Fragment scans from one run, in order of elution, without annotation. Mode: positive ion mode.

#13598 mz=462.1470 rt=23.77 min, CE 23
51.1004:86 58.0891:82 75.1987:83 130.4639:79 269.1949:100 392.6011:91

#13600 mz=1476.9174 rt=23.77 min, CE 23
174.9291:82 182.0636:84 241.0263:81 332.9352:86 357.1440:100 359.1927:83 790.6301:91

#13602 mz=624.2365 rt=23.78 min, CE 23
75.0966:45 90.9768:45 221.0838:43 239.0950:98 276.2792:38 295.1035:100

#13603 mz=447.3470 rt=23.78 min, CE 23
58.9135:80 62.0216:74 95.0050:88 160.9180:77 180.1977:86 194.2189:75 233.1421:73 272.0307:77 346.7042:100 357.7072:97

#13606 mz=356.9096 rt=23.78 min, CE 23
110.9812:86 286.0139:100

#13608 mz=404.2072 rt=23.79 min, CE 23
56.0615:86 115.0364:83 181.0810:95 269.8599:87 293.2008:92 312.1933:91 323.2070:100 334.3763:90

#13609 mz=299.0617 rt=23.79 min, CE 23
137.0824:48 225.1274:52 238.0154:49 238.0309:51 286.9265:50 299.0620:100

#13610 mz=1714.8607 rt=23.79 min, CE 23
164.4832:60 170.5573:81 174.8289:72 187.8535:75 208.5815:68 235.3079:86 239.1833:78 272.7081:70 310.8046:80 564.4148:78 626.0924:65 686.3353:82 933.4192:81 956.5085:71 1064.8419:75 1127.3749:73 1132.6243:72 1315.0040:100

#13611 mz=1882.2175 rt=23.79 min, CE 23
170.5050:68 303.1730:62 362.4811:54 383.4300:59 436.7850:67 683.1042:63 1487.3342:100 1724.6853:77

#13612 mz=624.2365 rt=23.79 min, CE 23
75.2374:61 85.3010:53 94.4706:56 107.3412:62 113.3214:58 183.5296:68 202.0656:100 211.5517:62 262.7779:64 263.4395:59 273.6603:61 389.2706:63

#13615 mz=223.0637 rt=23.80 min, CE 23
64.9040:14 68.9724:14 219.1595:14 223.0637:100

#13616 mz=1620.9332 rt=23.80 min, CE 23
150.0193:93 198.5455:78 202.2068:85 215.1648:81 276.2259:100 283.4535:91 302.7781:86 519.9318:85 844.9733:82 928.6342:84 1528.6633:91 1544.8571:96 1571.9698:95

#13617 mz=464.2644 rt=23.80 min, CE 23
77.1254:100 84.8613:84 94.2852:90

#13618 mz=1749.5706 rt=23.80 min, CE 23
165.1295:90 233.3439:100 237.9444:84 425.2883:99 561.7522:100

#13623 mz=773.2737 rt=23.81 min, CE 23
107.9671:100 184.0740:84 269.1341:76 311.0288:85 413.6776:77 516.5630:73

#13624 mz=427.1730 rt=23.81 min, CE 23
132.8970:13 134.9153:12 187.8650:14 211.8944:15 427.1717:100

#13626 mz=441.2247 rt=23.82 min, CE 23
82.9232:3 132.9821:3 160.8013:3 165.9635:4 223.1763:4 417.2631:3 419.7248:3 431.9064:4 441.2243:100

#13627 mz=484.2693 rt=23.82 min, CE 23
60.9250:59 133.9880:52 272.8441:53 484.2751:100

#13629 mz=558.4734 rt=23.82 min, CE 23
60.9915:83 123.8626:77 124.8936:83 254.9044:84 290.8701:100 309.7429:86 356.9243:93

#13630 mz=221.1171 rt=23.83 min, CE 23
51.9117:8 90.9767:41 185.8772:7 207.1568:8 221.1172:100

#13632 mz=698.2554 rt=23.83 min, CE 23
80.9478:41 181.0088:28 208.0674:27 221.0837:75 239.0946:100 295.1020:63 369.1223:90 580.6034:31 603.2761:32

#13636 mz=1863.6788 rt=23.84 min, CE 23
154.8200:99 196.6767:100 217.9465:84 319.4843:93 445.9629:86

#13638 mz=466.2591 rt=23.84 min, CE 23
58.6069:88 108.4475:90 114.0177:93 148.2234:100 160.3387:84 195.4808:93 226.3340:86 409.9452:94 462.1367:90

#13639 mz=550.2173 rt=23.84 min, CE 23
67.0747:74 70.0300:69 92.0263:71 164.1267:73 303.7665:68 319.1111:78 482.3665:100

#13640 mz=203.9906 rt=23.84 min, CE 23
55.0008:13 59.9984:13 72.0303:13 203.9907:100

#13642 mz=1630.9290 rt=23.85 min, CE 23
169.2065:53 172.1015:50 190.1845:52 202.0888:100 301.9901:70 327.3718:59 382.7419:59 403.8111:61 1191.5383:60 1301.1340:57 1577.2573:67

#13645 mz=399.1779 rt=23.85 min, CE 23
56.3879:2 56.7166:2 57.4148:2 63.2043:3 78.1149:2 88.5404:2 129.8121:2 166.9244:2 203.9420:2 310.5473:2 356.5395:2 399.1777:100

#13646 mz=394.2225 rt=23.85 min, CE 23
63.6500:86 72.4717:82 83.4848:90 83.8000:76 153.1234:83 165.8140:90 214.2941:91 324.4759:100 329.4793:96

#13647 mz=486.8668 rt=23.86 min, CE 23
66.9384:18 67.1008:19 70.8794:18 197.8054:23 203.0851:100 308.3409:17 338.0337:15 350.8938:18

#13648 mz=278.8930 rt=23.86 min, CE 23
122.1334:100 250.0500:97 275.1824:100

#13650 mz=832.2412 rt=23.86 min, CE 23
100.0440:7 129.1330:8 148.0164:7 202.0887:14 221.0845:9 225.0429:10 239.0947:17 250.7249:8 281.0518:16 299.0621:23 355.0702:100 359.0280:14 415.0365:10 429.0883:13 466.4544:7 503.1094:10 716.4746:9

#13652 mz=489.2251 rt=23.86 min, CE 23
66.0143:7 94.0406:7 116.8729:6 151.9718:6 341.3633:7 489.2246:100

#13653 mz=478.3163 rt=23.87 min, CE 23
86.0468:79 176.7986:82 203.0695:86 237.8440:84 252.9444:86 278.2440:85 367.2500:100

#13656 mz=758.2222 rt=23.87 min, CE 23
107.9669:4 115.9777:3 149.0451:7 167.0559:8 186.9709:3 195.2044:3 221.0846:15 223.0643:4 225.0433:8 239.0948:22 281.0511:32 295.1042:8 299.0616:100 327.0086:3 341.0189:8 355.0701:41 359.0283:30 396.1391:4 415.0369:37 429.0889:52 451.1704:3 475.0052:4 498.6534:3 503.1075:58 506.7007:4 755.8680:4

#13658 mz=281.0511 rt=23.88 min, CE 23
51.6401:46 57.6672:40 86.2722:38 89.5999:50 103.6715:40 126.4072:43 145.7075:39 156.7236:39 201.7731:54 281.0522:100

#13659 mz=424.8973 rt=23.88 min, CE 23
61.9254:83 167.0103:99 202.0518:96 311.7322:74 335.0287:100

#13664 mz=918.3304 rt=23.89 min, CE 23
107.9667:84 176.0143:58 202.0887:100 217.1389:63 229.0247:71 335.7369:60 849.4274:62 862.5170:71

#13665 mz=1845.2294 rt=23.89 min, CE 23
163.8595:48 202.0886:100 219.8500:41 241.0939:47 260.1238:49 419.9100:48 420.8313:51 1003.8272:50 1719.3163:51

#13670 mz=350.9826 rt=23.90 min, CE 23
72.9967:14 80.0264:13 89.9470:14 90.9765:100 107.1396:13 214.9918:15 220.9353:24 282.9052:87

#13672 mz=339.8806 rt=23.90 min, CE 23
60.1404:100 205.6862:84 240.8947:96 303.7626:97

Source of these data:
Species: Homo sapiens
MS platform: Thermo Orbitrap Exploris 240
Preparation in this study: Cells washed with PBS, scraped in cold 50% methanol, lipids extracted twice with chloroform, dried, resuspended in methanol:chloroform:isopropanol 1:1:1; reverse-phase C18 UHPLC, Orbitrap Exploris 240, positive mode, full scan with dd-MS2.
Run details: treatment: HCMV infection (TB40/E-GFP); time: 48 hours post infection; material: cultured fibroblast cells; strain: HFF-hTERT fibroblasts; chromatography: Reversed phase; Phenomenex Kinetex C18 (100 x 2.1mm,2.6um)
Title: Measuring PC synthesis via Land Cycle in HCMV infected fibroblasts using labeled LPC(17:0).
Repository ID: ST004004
